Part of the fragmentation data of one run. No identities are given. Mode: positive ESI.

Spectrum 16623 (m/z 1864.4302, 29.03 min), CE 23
# m/z	RA
1496.529	100
1368.888	92
255.491	92
445.258	91
291.681	89
176.362	86
531.401	85
524.547	79
324.165	78
154.798	76

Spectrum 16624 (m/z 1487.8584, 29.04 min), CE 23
# m/z	RA
334.543	100
426.939	88
414.289	82
436.088	75

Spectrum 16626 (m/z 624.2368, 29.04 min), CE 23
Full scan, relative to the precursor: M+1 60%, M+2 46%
# m/z	RA
202.066	100
295.104	86
369.123	84
221.084	81
606.884	81
556.165	79
99.905	78
65.971	74
73.011	72
239.094	72

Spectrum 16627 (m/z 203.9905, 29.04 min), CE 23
# m/z	RA
203.991	100
175.995	14
50.558	13
49.530	12
140.589	12
145.316	11
66.189	10

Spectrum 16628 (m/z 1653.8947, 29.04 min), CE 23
# m/z	RA
1568.535	100
443.632	97
1355.357	97
168.529	93
754.757	92
180.605	91
158.617	89
155.157	88
690.595	86
432.912	82

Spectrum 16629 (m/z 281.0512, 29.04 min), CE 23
# m/z	RA
281.050	100
107.028	81
266.945	71
67.897	69
78.994	69
122.991	67
75.054	67
188.120	66

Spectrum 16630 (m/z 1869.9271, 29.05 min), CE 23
# m/z	RA
320.516	100
282.347	95
281.029	86
318.926	85
204.538	85
162.335	83

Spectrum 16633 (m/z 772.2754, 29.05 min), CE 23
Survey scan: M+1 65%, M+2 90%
# m/z	RA
716.810	100
179.870	92
380.352	91
238.264	84
623.326	83
106.015	81

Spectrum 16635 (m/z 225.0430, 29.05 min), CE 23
# m/z	RA
225.043	100
83.975	39
144.125	38
75.083	35
117.144	34
63.886	33

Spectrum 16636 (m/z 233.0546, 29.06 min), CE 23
# m/z	RA
233.054	100
88.978	17
81.071	15
218.084	15

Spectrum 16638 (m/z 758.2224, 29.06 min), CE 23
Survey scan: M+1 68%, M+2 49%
# m/z	RA
299.062	100
503.107	63
429.089	51
355.070	42
359.028	39
281.051	27
415.037	19
167.056	15
149.045	12
239.095	11

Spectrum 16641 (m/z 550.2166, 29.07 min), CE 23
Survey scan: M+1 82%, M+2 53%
# m/z	RA
486.157	100
116.128	99
118.043	85
261.792	83
232.886	82

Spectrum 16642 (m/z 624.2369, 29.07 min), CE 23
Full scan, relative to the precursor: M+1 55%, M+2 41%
# m/z	RA
155.213	100
109.623	92
150.840	85
89.072	79
87.798	76

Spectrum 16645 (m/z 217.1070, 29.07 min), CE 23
# m/z	RA
217.106	100
60.083	33
128.982	32

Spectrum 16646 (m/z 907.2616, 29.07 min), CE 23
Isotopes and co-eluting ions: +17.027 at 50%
# m/z	RA
530.332	100
558.951	96
784.753	95
455.732	88
115.057	87
252.040	85

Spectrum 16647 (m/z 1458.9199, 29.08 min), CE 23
# m/z	RA
519.272	100
455.412	97
172.270	95

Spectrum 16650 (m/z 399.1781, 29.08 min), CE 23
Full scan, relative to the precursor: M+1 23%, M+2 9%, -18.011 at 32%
# m/z	RA
399.178	100
80.910	3
250.255	3
267.332	3
372.903	3
114.102	2
288.909	2
221.983	2

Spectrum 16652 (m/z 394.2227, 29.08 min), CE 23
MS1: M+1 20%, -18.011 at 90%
# m/z	RA
66.988	100
211.219	99
91.100	93
164.044	92
142.005	91

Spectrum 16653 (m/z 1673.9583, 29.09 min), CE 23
# m/z	RA
1072.573	100
1655.552	94
850.151	91
870.124	87
243.930	84
376.889	83
255.684	81
151.063	76
380.424	76
236.586	75

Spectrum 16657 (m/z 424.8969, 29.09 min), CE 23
# m/z	RA
293.726	100
308.821	93
297.252	90
334.172	85

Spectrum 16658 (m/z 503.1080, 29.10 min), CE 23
# m/z	RA
299.062	100
415.035	97
167.055	49
239.094	46
389.031	43
103.028	42
281.052	42
159.156	40
76.950	40
92.079	37

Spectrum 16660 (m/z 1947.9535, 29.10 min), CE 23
# m/z	RA
1916.683	100
265.216	91
587.769	78
540.475	78
734.936	78
193.480	76
755.180	76
260.608	75
627.496	74
174.493	73

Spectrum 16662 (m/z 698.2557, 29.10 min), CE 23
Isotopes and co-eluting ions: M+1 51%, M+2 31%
# m/z	RA
295.103	100
369.123	95
239.095	81
221.084	66
88.978	55
261.101	46
202.010	36
462.937	35
462.986	33

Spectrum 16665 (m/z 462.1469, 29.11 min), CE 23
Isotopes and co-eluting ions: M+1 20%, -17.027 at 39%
# m/z	RA
94.101	100
315.042	96
59.073	91
54.905	86

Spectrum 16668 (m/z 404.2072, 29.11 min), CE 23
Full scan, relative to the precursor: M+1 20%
# m/z	RA
119.016	100
114.905	96
122.896	92
216.161	91
54.931	87
106.957	84
62.054	83

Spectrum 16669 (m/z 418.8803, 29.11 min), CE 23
# m/z	RA
271.018	100
72.927	98
291.084	97
73.993	92
65.032	89
159.918	82

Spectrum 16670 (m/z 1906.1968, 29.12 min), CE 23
# m/z	RA
1833.039	100
1849.125	96
365.472	94
562.448	86
514.594	82
370.346	81
291.202	79
159.198	78

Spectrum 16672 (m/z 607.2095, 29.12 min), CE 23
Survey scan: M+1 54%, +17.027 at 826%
# m/z	RA
376.324	100
192.145	94
231.144	85
391.066	84
374.384	81
182.051	81
172.896	75

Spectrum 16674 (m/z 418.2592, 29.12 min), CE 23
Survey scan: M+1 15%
# m/z	RA
350.893	100
391.320	98
73.961	93
226.929	92
332.723	86
234.764	81
71.953	81

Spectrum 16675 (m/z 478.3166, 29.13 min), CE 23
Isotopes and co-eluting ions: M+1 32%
# m/z	RA
88.978	100
346.660	58
267.891	53
199.990	53
280.255	49
281.914	42

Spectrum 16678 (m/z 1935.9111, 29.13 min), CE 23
# m/z	RA
256.900	100
1427.189	94
483.180	79
821.669	76
1360.210	74
238.806	72
179.317	71
353.915	69
385.271	68
419.529	68

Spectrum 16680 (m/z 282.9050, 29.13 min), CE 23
# m/z	RA
202.330	100
179.662	86
50.802	83
188.955	80
71.800	79
69.251	79
54.329	78
106.502	78
200.833	78
67.286	76

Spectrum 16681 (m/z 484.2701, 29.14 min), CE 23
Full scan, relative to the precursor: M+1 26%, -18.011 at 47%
# m/z	RA
202.066	100
399.179	64
64.972	52
458.679	50
281.215	50
116.044	49
208.117	49
367.725	49

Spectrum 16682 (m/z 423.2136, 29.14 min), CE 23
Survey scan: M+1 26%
# m/z	RA
423.213	100
342.234	10
113.141	10
230.183	10
190.214	9
70.979	9
82.910	9
219.114	9
238.035	8
141.856	7

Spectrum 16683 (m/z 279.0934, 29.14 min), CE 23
# m/z	RA
279.093	100
129.949	18
57.022	17
201.841	17
104.048	16
125.005	16

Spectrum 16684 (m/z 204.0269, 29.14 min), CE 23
# m/z	RA
204.027	100
64.985	15
64.892	13

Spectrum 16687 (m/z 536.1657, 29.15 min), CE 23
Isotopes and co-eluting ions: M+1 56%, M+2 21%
# m/z	RA
299.062	100
415.036	40
503.106	40
281.051	31
532.910	28
107.060	27
264.882	26
295.262	25
529.452	24
365.107	24

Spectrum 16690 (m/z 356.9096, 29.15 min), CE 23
# m/z	RA
287.006	100
59.940	61
149.184	57
104.970	53
259.004	51
213.827	49
111.958	49

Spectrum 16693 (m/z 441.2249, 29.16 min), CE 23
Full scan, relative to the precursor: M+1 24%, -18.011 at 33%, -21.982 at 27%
# m/z	RA
441.225	100
293.894	5
376.035	5
200.068	4
61.989	4
131.834	4
426.818	4
193.998	4
419.683	4

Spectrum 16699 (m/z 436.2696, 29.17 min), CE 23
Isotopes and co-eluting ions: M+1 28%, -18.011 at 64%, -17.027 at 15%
# m/z	RA
173.027	100
109.959	97
77.025	85
211.901	85
422.968	83
343.918	78

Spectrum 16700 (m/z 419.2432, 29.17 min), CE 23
# m/z	RA
82.037	100
350.894	100
236.756	97
123.964	93
159.843	92
63.023	92

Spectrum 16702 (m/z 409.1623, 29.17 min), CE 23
# m/z	RA
409.163	100
163.061	27
119.047	27
84.115	23

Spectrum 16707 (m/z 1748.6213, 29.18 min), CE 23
# m/z	RA
434.906	100
722.131	91
417.123	88
654.461	87
1234.356	86
748.662	85
1299.325	85
1375.607	83
160.611	79
189.589	76

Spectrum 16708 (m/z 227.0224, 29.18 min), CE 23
# m/z	RA
220.847	100
159.120	95
54.018	88

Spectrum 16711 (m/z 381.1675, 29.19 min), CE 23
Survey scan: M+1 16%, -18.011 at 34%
# m/z	RA
381.167	100
242.034	6
149.872	5
361.393	5
203.068	5
63.990	5

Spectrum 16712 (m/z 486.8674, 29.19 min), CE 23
# m/z	RA
202.089	100
202.066	78
152.025	64
260.095	56
106.856	54
300.801	53
180.051	50
133.840	47
71.017	46
182.053	46

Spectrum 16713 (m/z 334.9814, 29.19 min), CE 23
# m/z	RA
205.024	100
275.262	67
88.978	67
166.195	61

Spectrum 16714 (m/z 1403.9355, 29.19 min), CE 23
# m/z	RA
1312.335	100
362.179	99
192.207	92
514.216	92

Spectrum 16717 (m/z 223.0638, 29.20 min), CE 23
# m/z	RA
223.064	100
65.629	20
163.595	20
109.234	18
207.409	18
68.297	18
70.741	17
83.741	16

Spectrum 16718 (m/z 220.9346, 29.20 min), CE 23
# m/z	RA
90.977	100
103.991	17
125.079	16

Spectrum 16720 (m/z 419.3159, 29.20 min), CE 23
# m/z	RA
110.911	100
272.277	99
182.962	96
107.918	96
126.988	95
150.986	94
88.978	94
75.901	92

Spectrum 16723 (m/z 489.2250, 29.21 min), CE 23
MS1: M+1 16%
# m/z	RA
489.225	100
228.940	9
372.742	8
211.232	8
86.862	8
60.075	7

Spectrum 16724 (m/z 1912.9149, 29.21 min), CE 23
# m/z	RA
885.875	100
307.346	99
726.042	91
726.121	90
176.283	83
249.694	83
282.140	79
454.118	77

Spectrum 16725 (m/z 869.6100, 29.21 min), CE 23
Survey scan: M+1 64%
# m/z	RA
708.540	100
869.616	39
815.648	32
162.885	31
165.209	30
262.112	28
614.681	27
710.153	27
116.943	27
399.266	26

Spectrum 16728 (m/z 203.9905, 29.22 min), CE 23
# m/z	RA
203.991	100
76.023	9
197.091	9

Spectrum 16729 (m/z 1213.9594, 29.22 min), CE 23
# m/z	RA
202.089	100
918.584	72
1107.658	64
1121.014	62
341.404	61
945.977	57
231.936	51

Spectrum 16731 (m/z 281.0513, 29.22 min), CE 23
# m/z	RA
281.051	100
55.075	76
249.303	75
235.728	68
221.919	62

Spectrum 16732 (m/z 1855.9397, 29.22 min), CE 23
# m/z	RA
202.066	100
1731.287	77
898.462	74
234.942	73
166.062	73
569.971	71
289.113	71
1174.651	68
166.725	66
167.398	63

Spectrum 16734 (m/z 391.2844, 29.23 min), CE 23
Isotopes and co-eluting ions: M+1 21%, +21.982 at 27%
# m/z	RA
160.102	100
104.550	90
320.046	73
80.452	72

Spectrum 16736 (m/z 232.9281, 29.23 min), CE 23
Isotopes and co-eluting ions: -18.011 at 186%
# m/z	RA
224.139	100
191.783	98
157.109	97
66.019	95
76.910	94
212.235	93
198.764	83

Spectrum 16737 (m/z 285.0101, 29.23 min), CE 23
# m/z	RA
202.066	100
90.860	67
183.864	60
222.856	60
215.106	55
225.029	52

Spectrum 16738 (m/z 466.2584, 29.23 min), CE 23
# m/z	RA
72.737	100
166.302	98
242.057	97
74.190	96
56.231	93
180.538	92
120.355	89
126.862	88
293.151	88
67.843	87

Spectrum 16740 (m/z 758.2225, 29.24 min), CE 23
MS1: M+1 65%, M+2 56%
# m/z	RA
299.062	100
429.089	68
503.107	66
355.070	45
415.036	37
359.029	37
281.050	29
221.085	19
239.095	16
341.019	11

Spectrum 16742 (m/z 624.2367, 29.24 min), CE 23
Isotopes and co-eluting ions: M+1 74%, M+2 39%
# m/z	RA
203.085	100
221.085	55
309.212	43
468.190	41
440.737	39
264.847	38
462.281	37
300.254	35
96.860	34
323.998	32

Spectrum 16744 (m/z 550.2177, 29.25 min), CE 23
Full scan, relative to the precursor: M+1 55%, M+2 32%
# m/z	RA
262.933	100
60.684	85
477.918	85
123.873	82
108.391	79

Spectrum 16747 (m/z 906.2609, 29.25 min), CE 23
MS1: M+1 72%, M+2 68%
# m/z	RA
429.088	100
202.089	92
355.070	68
467.763	56
349.896	47

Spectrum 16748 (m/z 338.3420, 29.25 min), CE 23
# m/z	RA
338.341	100
191.076	39
136.065	36
204.972	33
86.979	33

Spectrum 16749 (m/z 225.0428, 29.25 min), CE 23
# m/z	RA
225.042	100
162.046	48
157.893	47

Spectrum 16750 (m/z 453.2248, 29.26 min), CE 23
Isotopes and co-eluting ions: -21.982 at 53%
# m/z	RA
453.224	100
133.164	43
114.955	41
403.354	39
55.023	36
87.976	35

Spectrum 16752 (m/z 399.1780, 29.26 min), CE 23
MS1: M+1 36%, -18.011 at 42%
# m/z	RA
399.178	100
232.839	3
65.037	3
84.885	3
58.923	3
252.925	2
157.954	2
372.885	2
93.086	2
203.818	2

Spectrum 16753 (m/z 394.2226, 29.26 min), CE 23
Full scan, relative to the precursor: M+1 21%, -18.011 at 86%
# m/z	RA
88.978	100
188.814	96
97.065	95
62.017	82
306.287	82
71.937	79

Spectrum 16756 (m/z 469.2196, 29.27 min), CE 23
# m/z	RA
469.220	100
359.329	34
103.104	33
217.062	30
67.084	30
275.779	29
319.158	29
63.959	28
205.031	28
230.133	27

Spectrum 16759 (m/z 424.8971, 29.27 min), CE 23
# m/z	RA
156.396	100
56.630	99
79.978	96
59.837	89
144.514	88
56.600	85

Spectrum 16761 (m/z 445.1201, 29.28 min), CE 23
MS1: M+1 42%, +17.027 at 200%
# m/z	RA
359.028	100
70.878	36
85.323	34
105.278	33
60.753	32
104.338	31
53.130	30
90.334	28

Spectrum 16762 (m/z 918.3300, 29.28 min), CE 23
# m/z	RA
106.915	100
251.822	99
175.718	93
137.527	93
175.768	92

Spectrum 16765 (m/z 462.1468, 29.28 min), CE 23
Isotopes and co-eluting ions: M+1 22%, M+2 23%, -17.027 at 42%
# m/z	RA
378.799	100
120.127	93
431.488	90
171.184	86

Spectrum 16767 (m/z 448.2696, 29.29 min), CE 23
# m/z	RA
108.111	100
439.249	94
436.794	94
102.912	91
252.181	90
166.849	84

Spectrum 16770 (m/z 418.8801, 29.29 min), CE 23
# m/z	RA
282.906	100
182.850	67
256.023	65
106.147	61
293.802	61
209.116	61
220.778	59

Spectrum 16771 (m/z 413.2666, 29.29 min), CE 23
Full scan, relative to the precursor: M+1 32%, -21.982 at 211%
# m/z	RA
413.267	100
301.141	22
194.002	14

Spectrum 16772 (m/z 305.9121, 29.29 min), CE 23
# m/z	RA
88.978	100
52.266	93
59.705	93
92.913	92
99.349	84
117.552	82
278.312	82
142.425	80
70.324	79

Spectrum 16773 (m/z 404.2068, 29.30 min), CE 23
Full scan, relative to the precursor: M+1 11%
# m/z	RA
202.066	100
315.122	53
195.153	50
74.066	44
215.775	44

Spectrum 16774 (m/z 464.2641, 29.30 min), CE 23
# m/z	RA
202.066	100
446.791	82
342.081	73
204.801	69
193.210	67
79.885	66

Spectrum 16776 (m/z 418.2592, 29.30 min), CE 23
# m/z	RA
350.894	100
112.918	73
251.006	72
77.089	68
270.267	66
395.222	64
181.863	62
412.368	61

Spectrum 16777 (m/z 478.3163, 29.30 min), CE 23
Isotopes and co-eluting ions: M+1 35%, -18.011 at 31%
# m/z	RA
368.420	100
304.205	94
298.727	92
91.913	90
196.240	90
382.867	78

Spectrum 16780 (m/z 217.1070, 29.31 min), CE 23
# m/z	RA
217.106	100
155.070	48
168.849	32
66.089	30
199.894	30
86.897	29
128.936	29

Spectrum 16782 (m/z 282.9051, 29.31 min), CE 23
# m/z	RA
212.800	100
122.911	99
212.824	94
160.070	90
206.220	90
149.928	85
241.292	85
169.184	81

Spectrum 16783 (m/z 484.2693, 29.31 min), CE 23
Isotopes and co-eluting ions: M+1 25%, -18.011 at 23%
# m/z	RA
484.276	100
178.308	49
174.717	48
97.599	47
115.896	42

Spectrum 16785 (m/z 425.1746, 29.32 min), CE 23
# m/z	RA
425.175	100
202.089	62
175.835	40
142.873	40
332.029	36

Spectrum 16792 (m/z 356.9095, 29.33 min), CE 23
# m/z	RA
226.890	100
70.952	87
50.338	69
53.792	69
84.712	67

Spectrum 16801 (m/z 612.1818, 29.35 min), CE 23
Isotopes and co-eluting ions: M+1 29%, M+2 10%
# m/z	RA
357.067	100
355.070	58
356.071	28
221.085	20
612.184	18
299.064	17
239.094	14
255.308	13
169.816	13
248.909	12

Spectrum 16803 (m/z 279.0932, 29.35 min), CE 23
# m/z	RA
279.093	100
270.216	18
162.961	17
114.097	16

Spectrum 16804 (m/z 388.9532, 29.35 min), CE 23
# m/z	RA
122.046	100
298.914	88
98.958	88
291.024	87
191.206	83

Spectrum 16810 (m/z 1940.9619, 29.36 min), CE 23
# m/z	RA
915.804	100
151.035	98
370.285	97
1281.958	94
486.866	92
1105.304	89
907.881	87
560.521	82
160.349	80
162.114	78

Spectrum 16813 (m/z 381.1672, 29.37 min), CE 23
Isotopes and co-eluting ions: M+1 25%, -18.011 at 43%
# m/z	RA
381.167	100
373.285	8
215.252	7
136.930	6
65.903	6

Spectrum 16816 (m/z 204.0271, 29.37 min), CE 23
# m/z	RA
204.027	100
88.978	14
81.018	11
90.117	11
80.055	11
151.166	10

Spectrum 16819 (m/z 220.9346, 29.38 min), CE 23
# m/z	RA
90.977	100
120.866	22
163.191	21

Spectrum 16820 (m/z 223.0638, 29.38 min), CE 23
# m/z	RA
223.063	100
219.920	15
188.946	15
104.087	15
200.065	13

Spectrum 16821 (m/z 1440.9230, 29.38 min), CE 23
# m/z	RA
1358.644	100
354.111	99
1174.362	96
889.002	95
176.163	89
273.315	89

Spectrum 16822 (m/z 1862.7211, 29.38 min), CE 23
# m/z	RA
1234.003	100
733.367	87
275.039	85
1442.157	83
269.223	82
737.397	80
187.374	77
1854.809	77
246.357	75
851.307	74

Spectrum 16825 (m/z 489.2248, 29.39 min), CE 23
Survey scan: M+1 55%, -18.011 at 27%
# m/z	RA
489.225	100
92.085	9
102.072	8
90.084	8
133.847	8
65.014	8

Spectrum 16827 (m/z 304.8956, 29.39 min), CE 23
# m/z	RA
285.093	100
92.023	88
118.965	86
113.936	74

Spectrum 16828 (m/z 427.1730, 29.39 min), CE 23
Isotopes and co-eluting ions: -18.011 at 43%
# m/z	RA
427.172	100
368.694	16
161.836	16
77.929	14
131.058	14

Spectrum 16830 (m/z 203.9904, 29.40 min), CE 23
# m/z	RA
203.991	100
140.025	12
48.896	11
91.961	11

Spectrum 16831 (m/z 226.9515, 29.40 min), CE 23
# m/z	RA
196.178	100
216.592	95
56.203	89
101.560	89
55.152	88
60.670	79
195.842	76

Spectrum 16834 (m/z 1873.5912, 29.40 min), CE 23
# m/z	RA
202.089	100
1287.834	57
1083.650	55
1121.244	50
195.281	49
200.677	48
236.638	48
175.633	45
265.461	43

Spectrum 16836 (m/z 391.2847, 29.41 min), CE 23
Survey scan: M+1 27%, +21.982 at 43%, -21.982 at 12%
# m/z	RA
92.100	100
92.542	89
335.375	80
386.615	76
53.917	72
148.233	68

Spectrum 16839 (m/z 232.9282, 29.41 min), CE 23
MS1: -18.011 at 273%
# m/z	RA
72.088	100
232.928	92
134.987	89

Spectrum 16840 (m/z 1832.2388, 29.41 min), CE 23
# m/z	RA
202.066	100
975.855	82
380.527	80
1550.200	70
208.346	65
284.581	63

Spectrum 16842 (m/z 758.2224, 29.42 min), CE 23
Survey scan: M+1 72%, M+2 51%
# m/z	RA
299.062	100
429.089	64
503.108	50
355.070	49
415.036	37
359.028	30
239.095	28
281.052	21
221.085	12
225.044	8

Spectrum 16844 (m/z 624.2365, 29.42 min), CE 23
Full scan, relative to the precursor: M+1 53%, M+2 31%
# m/z	RA
369.123	100
295.103	85
69.067	71
239.094	67
92.890	63
74.900	61
557.073	59
125.844	57
385.785	56
88.978	55

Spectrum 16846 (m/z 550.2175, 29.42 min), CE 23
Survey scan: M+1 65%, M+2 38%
# m/z	RA
106.108	100
64.094	85
365.421	83
370.364	83
343.399	79

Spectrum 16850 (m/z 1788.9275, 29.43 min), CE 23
# m/z	RA
1142.685	100
190.131	95
721.771	92
405.542	91
549.037	89
218.521	81

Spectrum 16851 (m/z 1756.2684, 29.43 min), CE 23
# m/z	RA
167.115	100
627.363	98
245.362	95
601.555	94
183.513	85
676.289	84
589.251	84

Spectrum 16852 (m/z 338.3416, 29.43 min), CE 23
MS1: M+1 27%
# m/z	RA
338.342	100
69.926	49
65.969	41
284.973	40
306.264	38

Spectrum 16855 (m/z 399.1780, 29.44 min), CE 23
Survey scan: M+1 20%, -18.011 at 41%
# m/z	RA
399.178	100
363.105	3
104.636	3
61.856	2
156.814	2
54.553	2
232.641	2
80.683	2

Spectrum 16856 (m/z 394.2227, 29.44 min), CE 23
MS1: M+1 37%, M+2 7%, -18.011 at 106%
# m/z	RA
209.117	100
170.801	80
61.915	72
137.952	72
258.024	70
116.074	69

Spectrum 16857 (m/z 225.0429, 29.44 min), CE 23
# m/z	RA
203.085	100
225.043	71
97.979	22
179.970	21
109.857	20
121.106	20

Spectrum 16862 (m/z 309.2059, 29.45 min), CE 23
# m/z	RA
82.881	100
104.088	92
258.006	89
152.972	80

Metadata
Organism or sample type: Homo sapiens
Acquired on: Thermo Orbitrap Exploris 240
Preparation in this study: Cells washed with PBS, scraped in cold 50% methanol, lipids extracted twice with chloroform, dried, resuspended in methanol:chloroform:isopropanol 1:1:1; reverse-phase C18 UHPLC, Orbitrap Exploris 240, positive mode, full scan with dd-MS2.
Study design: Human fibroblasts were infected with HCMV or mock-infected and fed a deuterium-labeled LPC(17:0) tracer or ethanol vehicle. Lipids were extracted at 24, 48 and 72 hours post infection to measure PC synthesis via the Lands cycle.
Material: cultured fibroblast cells
Time: 72 hours post infection
Treatment: HCMV infection (TB40/E-GFP)
Strain: HFF-hTERT fibroblasts
Study: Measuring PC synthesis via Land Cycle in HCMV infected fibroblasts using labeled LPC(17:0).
